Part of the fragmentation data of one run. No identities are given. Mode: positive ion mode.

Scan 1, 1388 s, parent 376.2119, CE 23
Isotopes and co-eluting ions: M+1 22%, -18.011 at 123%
127.1120  484
149.9916  548
155.9838  528
165.1769  583
202.0893  1000
228.9697  905

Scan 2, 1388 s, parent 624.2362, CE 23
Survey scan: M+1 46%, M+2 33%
88.9783  523
119.8654  487
202.0895  1000
228.9688  561
272.2431  609
305.9881  429
377.6573  537

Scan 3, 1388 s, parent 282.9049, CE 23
66.5157  927
67.0466  1000
104.5214  999
114.8337  943
228.9637  983
260.4696  840

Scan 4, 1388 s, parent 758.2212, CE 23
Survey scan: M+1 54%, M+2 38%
80.9480  73
124.8282  67
147.9428  52
149.0451  98
167.0559  83
221.0847  181
225.0432  93
228.9670  113
239.0956  193
281.0511  372
295.1032  113
299.0614  1000
341.0178  74
355.0697  432
359.0282  400
369.1214  62
401.8827  56
415.0369  345
429.0878  574
503.1075  536
682.1818  51

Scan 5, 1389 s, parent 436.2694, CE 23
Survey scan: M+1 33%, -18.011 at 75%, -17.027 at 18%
189.7698  515
202.0895  1000
228.9677  726
290.0030  545
346.0427  498

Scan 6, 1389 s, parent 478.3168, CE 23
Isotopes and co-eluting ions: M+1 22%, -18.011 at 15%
66.8968  570
68.0956  558
80.0124  553
228.9645  1000
332.9221  619

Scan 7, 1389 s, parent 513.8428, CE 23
202.0780  1000
203.0815  270
228.9670  348
333.2195  170
379.8481  227
432.4244  204
467.3060  189

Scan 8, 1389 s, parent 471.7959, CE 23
53.9053  243
165.1153  180
195.8646  199
202.0774  1000
228.9632  263
242.0526  210
470.1029  195

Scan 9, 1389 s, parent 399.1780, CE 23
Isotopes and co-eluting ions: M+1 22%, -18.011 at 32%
99.0413  19
188.1436  17
194.1884  17
202.0780  85
203.0820  19
254.1147  17
399.1777  1000

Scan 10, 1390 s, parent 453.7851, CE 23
59.0191  144
103.1085  154
202.0780  1000
228.9699  216
238.0878  167

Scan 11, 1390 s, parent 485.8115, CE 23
74.0458  136
105.9603  130
202.0778  1000
203.0813  141
218.2439  142
370.0957  160

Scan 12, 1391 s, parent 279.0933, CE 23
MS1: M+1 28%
64.9495  48
76.0138  58
139.1054  48
202.0775  252
228.9672  65
279.0931  1000

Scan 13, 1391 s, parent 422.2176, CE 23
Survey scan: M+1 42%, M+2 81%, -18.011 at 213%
62.0698  154
124.9528  144
202.0772  1000
228.9682  159
252.9326  165
329.8684  159
395.7666  175

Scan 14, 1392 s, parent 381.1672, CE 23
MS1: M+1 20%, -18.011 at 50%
123.0976  58
150.1345  56
177.9862  59
204.8262  71
381.1670  1000

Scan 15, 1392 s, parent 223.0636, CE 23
124.0489  280
193.9095  308
223.0638  1000

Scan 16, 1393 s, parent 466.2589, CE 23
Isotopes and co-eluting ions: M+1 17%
212.0195  328
212.0333  274
228.9574  478
228.9728  1000
242.9653  278
326.2087  339

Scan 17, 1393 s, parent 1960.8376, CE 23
159.8938  776
171.3157  787
212.1540  762
220.6746  739
227.5554  778
228.9624  926
289.4797  870
322.7160  829
395.3891  776
446.7568  849
487.9692  768
573.9572  917
859.6766  768
996.1568  1000
1685.3054  854

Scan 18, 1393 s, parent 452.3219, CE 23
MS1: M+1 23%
73.9374  333
109.9162  340
228.9643  1000
369.8213  354

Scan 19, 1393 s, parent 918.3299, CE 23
161.1967  896
228.7436  763
307.3542  835
370.4493  858
393.8307  870
472.7961  873
817.5654  1000

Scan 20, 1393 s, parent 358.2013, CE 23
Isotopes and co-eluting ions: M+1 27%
114.8795  1000
133.9846  915
142.0766  858
201.9513  982
294.2729  965
330.3760  867

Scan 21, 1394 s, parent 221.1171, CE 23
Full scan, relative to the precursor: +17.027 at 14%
50.0246  52
66.0129  50
90.9765  304
111.1354  46
129.0967  52
142.9037  56
171.0594  60
206.8351  58
221.1171  1000

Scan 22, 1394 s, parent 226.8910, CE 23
182.0375  510
210.1852  614
226.8907  1000

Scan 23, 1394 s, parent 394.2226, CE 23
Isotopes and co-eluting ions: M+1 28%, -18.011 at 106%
95.8644  493
101.9467  464
113.9636  559
144.8741  537
228.9643  1000
318.9774  492

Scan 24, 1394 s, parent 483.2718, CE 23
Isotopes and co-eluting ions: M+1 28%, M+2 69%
157.1703  727
214.8930  746
228.9672  1000
297.9060  731
335.7568  776

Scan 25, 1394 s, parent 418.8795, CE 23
78.0777  675
91.9097  668
228.9673  1000
296.8748  679
319.6689  603
339.4221  641
358.0402  708
362.4355  693

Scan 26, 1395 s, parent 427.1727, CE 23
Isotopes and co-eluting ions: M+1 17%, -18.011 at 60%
89.9300  157
137.9689  159
205.2604  152
285.2309  158
309.7841  179
387.1090  199
427.1720  1000

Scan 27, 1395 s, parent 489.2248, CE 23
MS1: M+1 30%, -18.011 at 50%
96.8646  47
107.8703  46
117.0050  47
414.8824  56
489.2253  1000

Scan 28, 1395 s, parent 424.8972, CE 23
63.0483  783
75.9983  813
104.9049  760
356.8479  1000

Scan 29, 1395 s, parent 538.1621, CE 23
58.8158  842
69.7662  883
71.1689  880
75.2024  837
98.2716  872
116.3502  890
130.6469  978
147.7967  1000
242.0418  991

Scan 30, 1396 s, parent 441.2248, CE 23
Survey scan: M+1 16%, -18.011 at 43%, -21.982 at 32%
55.9205  31
218.1718  33
228.9614  38
257.2127  29
334.3947  29
426.3732  28
441.2245  1000

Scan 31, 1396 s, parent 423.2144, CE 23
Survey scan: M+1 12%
75.9029  57
172.1864  53
185.8133  65
202.0894  92
228.9642  93
264.1064  62
423.2144  1000

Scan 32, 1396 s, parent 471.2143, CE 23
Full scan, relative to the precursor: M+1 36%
130.0475  148
202.0660  330
202.0894  340
205.0130  170
411.7393  171
471.2124  1000

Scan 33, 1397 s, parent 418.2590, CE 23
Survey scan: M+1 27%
54.0097  832
67.0868  876
74.9543  830
88.9782  1000
162.9710  818
165.8141  890
205.8002  777
221.8149  842
351.0652  926

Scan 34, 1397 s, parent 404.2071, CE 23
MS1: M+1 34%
51.9806  388
171.0928  347
191.9474  426
202.0894  647
216.9192  356
228.9662  492
314.8011  495
332.8096  1000

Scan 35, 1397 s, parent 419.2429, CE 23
60.0242  566
94.9768  585
128.1647  564
213.0797  598
213.8780  718
228.9673  1000
294.1098  624
324.0589  593

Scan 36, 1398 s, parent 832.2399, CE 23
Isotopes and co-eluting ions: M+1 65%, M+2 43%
136.0405  104
173.8104  98
202.0894  191
221.0849  211
228.9682  237
239.0949  234
281.0506  183
299.0618  480
323.9100  118
355.0698  1000
359.0281  148
412.8550  114
415.0374  175
429.0886  224
792.2066  122
818.9091  115

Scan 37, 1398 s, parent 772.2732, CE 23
88.9783  446
92.1234  466
164.9219  438
164.9680  418
202.0892  1000
587.5281  583

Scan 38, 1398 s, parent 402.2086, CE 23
67.1080  324
70.4491  293
89.6700  301
178.4613  340
228.9617  1000
280.7407  295

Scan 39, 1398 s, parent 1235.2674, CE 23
398.3487  1000
615.8959  922
937.5720  982

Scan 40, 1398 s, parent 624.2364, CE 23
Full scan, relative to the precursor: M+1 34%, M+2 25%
142.0635  1000
201.0917  968
245.2024  854
292.6878  934
366.0955  875
366.3186  938
414.6692  822

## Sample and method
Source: Homo sapiens
MS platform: Thermo Orbitrap Exploris 240
Material: cultured fibroblast cells
Treatment: HCMV infection (TB40/E-GFP)
Time: 24 hours post infection
Strain: HFF-hTERT fibroblasts
Run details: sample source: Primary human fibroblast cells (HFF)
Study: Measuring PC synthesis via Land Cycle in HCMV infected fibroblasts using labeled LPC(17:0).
